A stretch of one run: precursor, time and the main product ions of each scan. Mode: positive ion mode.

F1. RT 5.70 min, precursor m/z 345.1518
<p m="80.9470" h="350"/> <p m="84.9577" h="278"/> <p m="96.9518" h="47"/> <p m="136.0611" h="727"/> <p m="136.0856" h="132"/> <p m="137.9620" h="948"/> <p m="159.9784" h="405"/> <p m="195.0877" h="561"/> <p m="201.8868" h="466"/> <p m="207.1288" h="302"/> <p m="221.0132" h="67"/> <p m="226.8882" h="46"/> <p m="235.9458" h="323"/> <p m="280.8754" h="1000"/> <p m="280.9551" h="77"/> <p m="287.7961" h="312"/> <p m="287.8303" h="65"/> <p m="297.7426" h="105"/> <p m="298.1693" h="62"/> <p m="310.8755" h="287"/> <p m="332.8124" h="494"/>.

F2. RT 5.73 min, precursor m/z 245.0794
<p m="82.0526" h="723"/> <p m="82.0924" h="60"/> <p m="84.9586" h="347"/> <p m="98.0969" h="509"/> <p m="124.9923" h="608"/> <p m="127.8823" h="721"/> <p m="128.8714" h="521"/> <p m="134.0449" h="561"/> <p m="136.0588" h="220"/> <p m="144.9148" h="245"/> <p m="156.1981" h="95"/> <p m="158.9717" h="862"/> <p m="159.0062" h="117"/> <p m="159.0738" h="176"/> <p m="187.9073" h="516"/> <p m="188.8262" h="565"/> <p m="188.9059" h="832"/> <p m="194.9702" h="386"/> <p m="223.8037" h="1000"/> <p m="223.8615" h="74"/>.

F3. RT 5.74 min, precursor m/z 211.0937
<p m="95.0599" h="763"/> <p m="96.9610" h="907"/> <p m="97.0031" h="58"/> <p m="98.9750" h="709"/> <p m="99.0030" h="100"/> <p m="99.1283" h="117"/> <p m="104.9556" h="316"/> <p m="113.9398" h="313"/> <p m="124.9645" h="564"/> <p m="138.9623" h="263"/> <p m="140.9728" h="269"/> <p m="148.9109" h="106"/> <p m="151.9153" h="341"/> <p m="177.9779" h="1000"/> <p m="178.0340" h="47"/>.

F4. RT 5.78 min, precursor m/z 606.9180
<p m="112.9354" h="91"/> <p m="136.0620" h="418"/> <p m="177.0632" h="1000"/> <p m="248.0847" h="150"/> <p m="377.7991" h="157"/> <p m="438.7576" h="530"/> <p m="475.8779" h="522"/> <p m="490.9348" h="195"/> <p m="522.6993" h="712"/> <p m="526.0438" h="322"/> <p m="552.8344" h="60"/>.

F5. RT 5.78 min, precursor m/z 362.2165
<p m="97.1025" h="108"/> <p m="100.8761" h="468"/> <p m="116.1077" h="743"/> <p m="184.9877" h="132"/> <p m="196.9914" h="634"/> <p m="203.0509" h="1000"/> <p m="203.0785" h="114"/> <p m="224.8359" h="348"/> <p m="265.0341" h="91"/> <p m="326.8461" h="416"/> <p m="326.8846" h="61"/> <p m="333.8409" h="227"/> <p m="347.0889" h="207"/> <p m="360.6787" h="311"/>.

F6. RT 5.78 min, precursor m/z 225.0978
<p m="63.9483" h="114"/> <p m="71.9580" h="243"/> <p m="73.0509" h="177"/> <p m="76.9310" h="62"/> <p m="88.9548" h="363"/> <p m="94.9722" h="544"/> <p m="97.9365" h="51"/> <p m="112.9508" h="316"/> <p m="119.8727" h="402"/> <p m="124.9230" h="50"/> <p m="128.8751" h="73"/> <p m="138.1476" h="102"/> <p m="139.9446" h="265"/> <p m="153.9113" h="1000"/> <p m="168.1519" h="88"/> <p m="197.8816" h="422"/>.

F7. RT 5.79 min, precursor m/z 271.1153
<p m="84.9581" h="339"/> <p m="101.0325" h="92"/> <p m="113.9810" h="347"/> <p m="141.0537" h="99"/> <p m="155.0489" h="76"/> <p m="156.8934" h="91"/> <p m="167.9712" h="529"/> <p m="190.8503" h="378"/> <p m="190.8967" h="49"/> <p m="214.0022" h="220"/> <p m="239.8195" h="1000"/> <p m="239.8863" h="78"/> <p m="240.1600" h="169"/> <p m="253.1795" h="46"/> <p m="255.8512" h="67"/> <p m="256.8077" h="91"/> <p m="257.3147" h="47"/>.

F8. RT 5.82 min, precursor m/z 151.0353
<p m="66.0190" h="119"/> <p m="67.0190" h="206"/> <p m="67.0357" h="42"/> <p m="68.9419" h="135"/> <p m="68.9818" h="1000"/> <p m="69.0209" h="57"/> <p m="70.9789" h="140"/> <p m="84.9369" h="64"/> <p m="86.9910" h="115"/> <p m="96.9382" h="90"/> <p m="104.9581" h="155"/> <p m="107.0585" h="172"/> <p m="109.0983" h="78"/> <p m="109.9288" h="70"/>.

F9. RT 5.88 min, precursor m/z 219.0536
<p m="60.9844" h="147"/> <p m="70.9815" h="250"/> <p m="84.9599" h="372"/> <p m="85.0626" h="368"/> <p m="95.0596" h="135"/> <p m="96.9960" h="716"/> <p m="113.8689" h="92"/> <p m="115.0055" h="1000"/> <p m="136.9224" h="695"/> <p m="136.9883" h="43"/> <p m="173.0464" h="436"/> <p m="182.9062" h="198"/> <p m="198.9689" h="108"/> <p m="200.9239" h="89"/> <p m="216.8754" h="105"/>.

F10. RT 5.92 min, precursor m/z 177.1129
<p m="83.0589" h="942"/> <p m="83.1106" h="50"/> <p m="105.0694" h="520"/> <p m="118.9204" h="1000"/> <p m="120.9535" h="903"/> <p m="136.0839" h="997"/> <p m="136.1364" h="57"/> <p m="148.0619" h="561"/> <p m="149.9049" h="317"/> <p m="159.1983" h="71"/>.

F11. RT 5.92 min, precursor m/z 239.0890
<p m="60.0441" h="851"/> <p m="60.0722" h="49"/> <p m="76.9282" h="186"/> <p m="96.9349" h="625"/> <p m="96.9705" h="47"/> <p m="109.0770" h="1000"/> <p m="136.0598" h="489"/> <p m="172.8610" h="621"/> <p m="181.0642" h="271"/> <p m="190.9299" h="146"/> <p m="191.0958" h="41"/> <p m="194.8672" h="173"/> <p m="221.0711" h="146"/>.

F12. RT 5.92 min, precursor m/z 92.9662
<p m="68.2377" h="1000"/> <p m="84.5218" h="509"/>.

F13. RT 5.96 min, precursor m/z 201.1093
<p m="62.0607" h="482"/> <p m="62.0924" h="47"/> <p m="81.0689" h="428"/> <p m="81.0931" h="56"/> <p m="87.8880" h="473"/> <p m="96.9602" h="1000"/> <p m="97.0031" h="41"/> <p m="102.0928" h="658"/> <p m="128.9229" h="119"/>.

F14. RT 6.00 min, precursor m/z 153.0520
<p m="67.9352" h="192"/> <p m="67.9459" h="363"/> <p m="68.0152" h="344"/> <p m="68.9337" h="1000"/> <p m="84.1031" h="74"/> <p m="84.9572" h="223"/> <p m="86.9445" h="179"/> <p m="98.9835" h="212"/> <p m="104.9554" h="244"/> <p m="111.0409" h="337"/>.

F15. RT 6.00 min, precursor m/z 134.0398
<p m="74.0246" h="150"/> <p m="75.0017" h="1000"/> <p m="88.9920" h="158"/> <p m="92.8991" h="207"/> <p m="93.9019" h="236"/> <p m="102.0107" h="61"/> <p m="107.0571" h="203"/> <p m="116.0293" h="215"/> <p m="118.9204" h="106"/> <p m="119.0339" h="135"/>.

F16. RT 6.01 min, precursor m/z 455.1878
<p m="98.0318" h="514"/> <p m="156.0773" h="84"/> <p m="166.0392" h="947"/> <p m="166.1131" h="63"/> <p m="273.1487" h="83"/> <p m="309.0032" h="764"/> <p m="356.4041" h="92"/> <p m="363.8135" h="318"/> <p m="363.8310" h="135"/> <p m="392.8760" h="169"/> <p m="394.2157" h="679"/> <p m="394.2790" h="69"/> <p m="394.3017" h="57"/> <p m="396.7294" h="153"/> <p m="409.8742" h="406"/> <p m="444.8449" h="215"/> <p m="455.1851" h="1000"/>.

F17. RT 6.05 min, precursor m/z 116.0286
<p m="61.0333" h="65"/> <p m="70.0648" h="1000"/> <p m="70.1036" h="67"/> <p m="72.0796" h="334"/> <p m="73.0959" h="56"/>.

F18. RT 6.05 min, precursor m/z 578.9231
<p m="136.0603" h="1000"/> <p m="136.1188" h="46"/> <p m="155.9948" h="54"/> <p m="304.0326" h="52"/> <p m="428.8674" h="65"/> <p m="437.2951" h="169"/> <p m="438.1292" h="119"/> <p m="446.8817" h="73"/> <p m="476.9516" h="76"/> <p m="480.5674" h="46"/> <p m="504.9476" h="462"/> <p m="505.1452" h="321"/> <p m="508.3797" h="49"/> <p m="509.6897" h="547"/> <p m="512.0995" h="275"/> <p m="534.2241" h="103"/> <p m="550.2821" h="277"/> <p m="560.9129" h="207"/> <p m="561.9042" h="90"/>.

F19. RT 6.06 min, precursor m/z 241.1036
<p m="87.8872" h="70"/> <p m="112.0495" h="585"/> <p m="117.9539" h="664"/> <p m="117.9817" h="85"/> <p m="136.0607" h="1000"/> <p m="136.0983" h="95"/> <p m="173.8670" h="191"/> <p m="173.8965" h="46"/> <p m="174.1447" h="282"/>.

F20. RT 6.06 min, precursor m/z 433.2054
<p m="82.9436" h="313"/> <p m="109.0943" h="143"/> <p m="125.0395" h="495"/> <p m="136.0594" h="771"/> <p m="136.1095" h="68"/> <p m="168.0453" h="900"/> <p m="168.0847" h="71"/> <p m="173.0794" h="83"/> <p m="186.8813" h="233"/> <p m="190.0129" h="221"/> <p m="212.1403" h="40"/> <p m="284.9834" h="732"/> <p m="285.0579" h="96"/> <p m="322.1387" h="1000"/> <p m="322.2208" h="52"/> <p m="325.3883" h="245"/> <p m="360.0607" h="91"/> <p m="360.3908" h="103"/> <p m="364.8782" h="568"/> <p m="397.8607" h="472"/> <p m="418.7102" h="385"/>.

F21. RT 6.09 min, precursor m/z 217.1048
<p m="60.9555" h="823"/> <p m="72.0828" h="352"/> <p m="72.0967" h="92"/> <p m="92.8745" h="108"/> <p m="93.9742" h="572"/> <p m="110.9745" h="1000"/> <p m="111.0062" h="120"/> <p m="111.0348" h="45"/> <p m="111.0466" h="46"/> <p m="118.0845" h="238"/> <p m="136.9290" h="227"/> <p m="148.0614" h="670"/> <p m="158.1309" h="41"/> <p m="171.0306" h="816"/> <p m="173.0839" h="798"/> <p m="173.1222" h="80"/> <p m="217.1069" h="694"/>.

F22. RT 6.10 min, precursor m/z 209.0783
<p m="84.0431" h="1000"/> <p m="84.0808" h="51"/> <p m="93.9714" h="955"/> <p m="94.0100" h="45"/> <p m="95.0165" h="533"/> <p m="101.0555" h="166"/> <p m="126.9452" h="491"/> <p m="130.0074" h="303"/> <p m="132.9044" h="358"/> <p m="148.9065" h="361"/> <p m="167.9812" h="131"/> <p m="175.9535" h="55"/> <p m="206.8631" h="59"/>.

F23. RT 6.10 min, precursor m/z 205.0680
<p m="74.0320" h="868"/> <p m="79.8915" h="85"/> <p m="86.0581" h="77"/> <p m="120.9521" h="1000"/> <p m="131.0808" h="162"/> <p m="131.0999" h="62"/> <p m="162.9004" h="720"/> <p m="165.9115" h="133"/> <p m="205.0661" h="533"/>.

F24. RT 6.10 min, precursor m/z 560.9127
<p m="68.9992" h="107"/> <p m="82.9425" h="1000"/> <p m="82.9679" h="147"/> <p m="82.9774" h="53"/> <p m="82.9901" h="54"/> <p m="136.0585" h="646"/> <p m="137.0620" h="200"/> <p m="158.9855" h="95"/> <p m="190.0454" h="270"/> <p m="232.0871" h="154"/> <p m="312.8367" h="432"/> <p m="431.1445" h="121"/> <p m="440.5293" h="61"/> <p m="446.8704" h="373"/> <p m="560.9147" h="375"/>.

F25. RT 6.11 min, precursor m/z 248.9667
<p m="77.0109" h="181"/> <p m="127.8641" h="221"/> <p m="130.9288" h="96"/> <p m="138.9584" h="87"/> <p m="144.0781" h="725"/> <p m="144.1113" h="87"/> <p m="144.1488" h="46"/> <p m="164.8993" h="310"/> <p m="184.8791" h="443"/> <p m="189.9130" h="555"/> <p m="195.2227" h="86"/> <p m="198.9263" h="605"/> <p m="208.8600" h="1000"/> <p m="208.9097" h="76"/> <p m="212.9417" h="362"/> <p m="216.1338" h="769"/> <p m="229.0128" h="92"/> <p m="234.0632" h="419"/>.

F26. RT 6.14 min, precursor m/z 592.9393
<p m="136.0605" h="1000"/> <p m="152.0535" h="683"/> <p m="232.0824" h="574"/> <p m="309.0932" h="607"/> <p m="309.1356" h="128"/> <p m="372.9144" h="192"/> <p m="392.7410" h="108"/> <p m="448.3246" h="89"/> <p m="519.6161" h="41"/> <p m="545.9091" h="100"/> <p m="560.9111" h="756"/>.

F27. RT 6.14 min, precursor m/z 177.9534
<p m="95.9742" h="972"/> <p m="96.9351" h="343"/> <p m="97.9616" h="381"/> <p m="103.0594" h="664"/> <p m="118.9192" h="1000"/> <p m="118.9625" h="70"/> <p m="120.0791" h="163"/> <p m="120.9528" h="265"/> <p m="122.1329" h="75"/> <p m="151.0484" h="356"/>.

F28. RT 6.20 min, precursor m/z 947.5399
<p m="73.9506" h="63"/> <p m="96.9222" h="616"/> <p m="182.9147" h="204"/> <p m="314.8851" h="77"/> <p m="337.1986" h="41"/> <p m="525.6611" h="182"/> <p m="554.7190" h="208"/> <p m="557.0242" h="215"/> <p m="706.2670" h="188"/> <p m="730.8093" h="75"/> <p m="798.4894" h="170"/> <p m="802.2618" h="95"/> <p m="833.1552" h="1000"/> <p m="857.1336" h="294"/> <p m="862.2485" h="244"/> <p m="878.7299" h="188"/> <p m="884.0615" h="181"/> <p m="898.0499" h="108"/> <p m="913.0822" h="76"/> <p m="932.8683" h="110"/>.

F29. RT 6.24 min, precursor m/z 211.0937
<p m="84.9607" h="1000"/> <p m="140.9588" h="399"/> <p m="152.9775" h="615"/> <p m="153.0160" h="48"/> <p m="153.1831" h="115"/>.

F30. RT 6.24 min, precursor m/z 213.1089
<p m="68.9814" h="582"/> <p m="69.0126" h="53"/> <p m="84.9598" h="1000"/> <p m="101.9416" h="639"/> <p m="105.0311" h="497"/> <p m="118.9197" h="666"/> <p m="118.9549" h="48"/> <p m="120.9531" h="575"/> <p m="120.9965" h="42"/> <p m="140.9147" h="285"/> <p m="157.1006" h="314"/> <p m="157.1353" h="60"/> <p m="169.9826" h="185"/> <p m="170.1090" h="133"/> <p m="197.1719" h="134"/>.

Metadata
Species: Homo sapiens
Acquired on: 6540 Q-TOF LC/MS
Time: 16 h
Treatment: unstimulated control
Material: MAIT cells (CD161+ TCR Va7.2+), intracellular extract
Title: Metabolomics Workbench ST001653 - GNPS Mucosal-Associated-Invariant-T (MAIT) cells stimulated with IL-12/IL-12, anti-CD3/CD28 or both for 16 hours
